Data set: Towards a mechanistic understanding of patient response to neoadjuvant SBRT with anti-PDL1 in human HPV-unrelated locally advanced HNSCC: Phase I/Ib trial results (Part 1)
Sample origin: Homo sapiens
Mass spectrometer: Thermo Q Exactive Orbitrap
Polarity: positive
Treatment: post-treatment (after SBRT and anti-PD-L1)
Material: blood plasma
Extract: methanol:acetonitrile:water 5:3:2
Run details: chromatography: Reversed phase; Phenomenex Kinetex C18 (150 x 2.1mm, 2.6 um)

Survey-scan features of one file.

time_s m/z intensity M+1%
40 158.117 5.6e5 -
40 239.014 5.3e5 -
40 84.082 5.0e5 -
40 185.042 4.9e5 -
40 372.066 4.7e5 -
40 289.040 4.6e5 -
40 202.118 4.4e5 -
40 194.022 4.1e5 -
40 271.074 4.1e5 -
40 263.013 4.0e5 -
40 121.040 3.8e5 -
40 132.102 5.2e7 7
40 166.086 5.9e6 10
40 172.133 2.1e6 11
40 82.946 1.8e6 -
40 173.078 7.7e5 -
40 217.105 7.4e5 -
40 148.043 4.9e5 -
40 310.976 4.7e5 -
40 261.131 4.6e5 -
40 205.097 4.5e5 -
40 152.071 4.0e5 -
40 188.071 3.9e5 -
40 80.949 5.1e6 -
40 153.066 1.3e6 -
40 241.031 1.1e6 -
40 76.040 1.0e6 -
40 636.758 6.8e5 -
40 84.045 6.7e5 -
40 167.013 6.6e5 -
40 138.906 6.3e5 -
40 126.022 4.7e5 -
40 140.903 4.2e5 -
40 110.020 3.9e5 -
41 142.948 7.6e6 -
41 164.930 5.1e6 -
41 323.011 2.4e6 7
41 222.888 8.3e5 -
41 631.803 7.8e5 -
41 380.970 3.9e5 -
41 262.907 1.4e6 -
42 79.022 2.9e6 2
42 699.865 2.0e6 20
42 84.064 8.1e5 -
42 126.895 6.5e5 -
42 198.097 5.9e5 -
42 88.076 5.5e5 -
42 240.925 3.9e5 -
42 100.076 3.9e5 -
42 98.985 1.3e7 -
42 140.011 3.1e6 3
42 131.011 5.4e5 -
42 136.062 1.0e6 -
44 148.043 7.1e5 -
44 223.063 1.2e6 -
44 146.027 9.2e5 -
44 371.101 9.0e5 30
44 659.834 8.3e5 -
44 113.060 6.1e5 -
44 123.056 5.5e5 8
47 242.982 1.5e6 7
47 236.998 6.6e5 7
47 281.922 6.2e5 6
48 473.949 4.3e5 20
49 238.092 7.0e5 -
49 166.053 4.5e5 -
49 437.972 3.9e6 -
49 145.050 8.3e5 -
49 393.982 8.0e5 15
49 143.034 4.6e5 -
49 126.055 3.9e5 -
49 127.039 7.8e5 9
51 139.002 1.4e7 7
51 111.008 8.6e6 6
51 402.087 2.0e6 -
51 165.055 3.8e5 17
52 210.060 1.2e8 7
52 215.016 6.0e7 7
52 193.034 4.1e7 7
52 129.018 3.6e7 6
52 147.029 3.0e7 5
52 175.024 2.5e7 7
52 132.102 1.2e7 7
52 157.013 7.9e6 7
52 230.990 2.6e6 6
52 407.043 2.4e6 15
52 293.097 2.0e6 13
52 308.021 2.0e6 20
52 182.081 1.7e6 10
52 68.998 1.4e6 4
52 438.979 1.2e6 12
52 125.107 9.2e5 8
52 87.008 6.7e5 -
52 113.060 5.6e5 -
52 211.058 4.2e5 -
52 409.019 1.8e6 15
52 615.034 7.6e5 -
52 297.082 5.0e5 -
52 407.030 4.5e5 27
52 212.008 1.5e6 13
56 116.071 5.6e5 -
62 153.066 6.2e5 8
68 102.034 1.4e6 -
69 152.071 9.6e5 -
69 345.129 7.8e5 16
69 328.102 4.8e5 18
72 166.086 3.2e6 9
72 120.081 1.6e6 11
72 90.527 8.2e5 -
72 167.013 5.9e5 -
72 182.985 4.9e5 -
72 158.003 4.6e5 -
72 113.964 4.0e5 -
72 125.986 4.0e5 -
84 87.081 2.6e6 -
84 105.091 1.2e6 -
84 69.071 5.8e5 -
86 99.532 4.4e5 -
94 128.071 3.8e5 -
101 660.837 7.9e5 -
101 652.732 4.6e5 13
102 367.892 4.6e5 -
102 659.834 5.0e6 -
103 631.802 1.2e8 11
103 614.776 7.1e7 12
103 360.967 2.1e7 12
103 632.785 4.9e6 10
103 487.872 1.3e6 -
103 655.802 9.8e5 14
103 637.761 4.4e5 -
103 185.128 6.1e5 12
104 818.865 2.6e6 24
104 239.149 5.9e5 -
104 172.133 5.3e7 10
104 205.097 1.0e7 12
104 188.070 9.1e6 11
104 154.122 4.2e6 8
104 636.758 3.3e6 -
104 785.901 3.0e6 25
104 152.070 1.1e6 9
104 209.138 5.7e5 -
104 129.055 4.9e5 -
104 195.123 4.4e5 -
104 137.096 4.3e5 -
104 232.027 1.2e6 8
104 300.201 9.7e5 -
104 554.175 6.2e5 45
104 283.175 5.9e5 -
104 628.194 5.3e5 52
104 123.081 4.0e5 -
105 344.227 7.6e5 -
105 505.906 6.0e5 -
105 111.039 4.8e5 -
105 448.196 5.7e5 27
105 313.085 5.5e5 -
105 253.164 4.6e5 -
105 139.075 2.4e6 8
105 102.034 1.9e6 -
105 110.020 1.1e6 -
105 74.097 9.8e5 -
105 104.107 7.2e5 -
105 154.990 7.0e5 -
105 94.046 6.8e5 -
105 388.254 6.8e5 -
105 167.013 6.7e5 -
105 486.864 6.3e5 -
105 182.985 4.1e5 -
105 246.170 4.1e5 -
105 130.159 4.0e5 -
107 265.118 3.7e6 13
107 129.102 7.8e5 -
107 664.058 7.2e5 -
107 243.134 5.5e5 -
107 663.958 5.1e5 -
107 664.158 4.0e5 -
107 111.044 2.2e6 6
107 737.731 7.0e5 -
107 737.508 5.7e5 78
107 737.619 5.7e5 72
107 829.695 5.0e5 -
107 829.821 4.8e5 -
107 187.096 7.8e7 10
107 205.107 9.3e6 11
107 227.089 7.4e6 9
107 129.055 4.2e6 7
107 147.065 1.9e6 -
107 101.060 1.6e6 -
107 222.133 8.5e5 -
107 169.086 5.9e5 -
107 83.050 5.2e5 -
109 878.367 4.8e5 -
109 114.092 2.8e7 6
109 138.055 1.6e6 -
109 274.092 5.9e5 -
109 84.058 4.7e5 -
109 292.102 4.1e5 -
109 739.861 3.9e5 -
109 366.139 3.8e5 -
109 144.065 3.8e5 -
109 498.107 1.2e6 28
